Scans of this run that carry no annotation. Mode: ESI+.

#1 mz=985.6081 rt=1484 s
> 40 %:
461.257
10–40 %:
341.300 / 443.246
≤ 10 %:
274.952 / 292.962 / 504.296 / 541.208 / 559.219 / 597.236 / 863.482

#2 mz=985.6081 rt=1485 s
> 40 %:
504.338
10–40 %:
863.637 / 924.566 / 985.599
≤ 10 %:
443.252 / 461.307 / 881.634 / 925.632 / 942.750 / 967.690

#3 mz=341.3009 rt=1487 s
> 40 %:
285.199 / 323.286
10–40 %:
109.115 / 137.125 / 245.135 / 267.287 / 281.132 / 299.303 / 305.286
≤ 10 %:
221.025

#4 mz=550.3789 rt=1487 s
> 40 %:
104.106 / 184.071
10–40 %:
532.368 / 550.378
≤ 10 %:
124.998 / 258.106 / 367.315

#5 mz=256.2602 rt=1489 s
> 40 %:
238.264 / 239.198
10–40 %:
214.138 / 220.246
≤ 10 %:
95.089 / 185.094 / 196.201 / 197.216 / 213.185 / 221.206

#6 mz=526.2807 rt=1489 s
> 40 %:
465.228 / 526.280
10–40 %:
167.977
≤ 10 %:
104.106 / 184.071 / 185.074 / 185.987 / 469.110 / 470.114 / 483.237

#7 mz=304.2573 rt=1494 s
> 40 %:
286.310 / 287.106
10–40 %:
206.182 / 215.088 / 216.941 / 244.109 / 258.036 / 261.181 / 263.206 / 269.057

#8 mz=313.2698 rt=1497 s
> 40 %:
313.269
10–40 %:
95.084 / 109.100 / 257.244
≤ 10 %:
97.100 / 103.074 / 111.115 / 123.115 / 137.130 / 239.233

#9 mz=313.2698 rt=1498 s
> 40 %:
239.168 / 257.202 / 295.226
10–40 %:
109.067 / 123.129 / 201.084 / 205.001 / 221.218 / 281.247 / 296.197

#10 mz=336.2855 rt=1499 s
> 40 %:
306.271 / 319.296
10–40 %:
247.268 / 264.223 / 276.262 / 301.322 / 318.236
≤ 10 %:
114.049 / 265.321 / 308.342

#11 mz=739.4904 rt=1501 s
> 40 %:
219.171 / 739.489
10–40 %:
170.053 / 303.162 / 521.325
≤ 10 %:
134.115 / 213.122 / 548.264 / 549.268 / 721.479

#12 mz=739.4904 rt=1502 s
> 40 %:
521.373
10–40 %:
219.075 / 303.144 / 721.503
≤ 10 %:
388.282 / 522.443 / 548.400 / 549.351 / 655.330 / 679.494

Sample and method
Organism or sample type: Homo sapiens
Acquired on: LTQ Orbitrap Velos
Method: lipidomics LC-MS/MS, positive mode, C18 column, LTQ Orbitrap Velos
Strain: Calu-3
Extract: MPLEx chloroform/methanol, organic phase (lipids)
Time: 12 h
Material: cultured lung cells, lipid extract
Treatment: mock infection
Title: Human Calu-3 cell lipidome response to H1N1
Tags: omics, lipidomics, H7N9
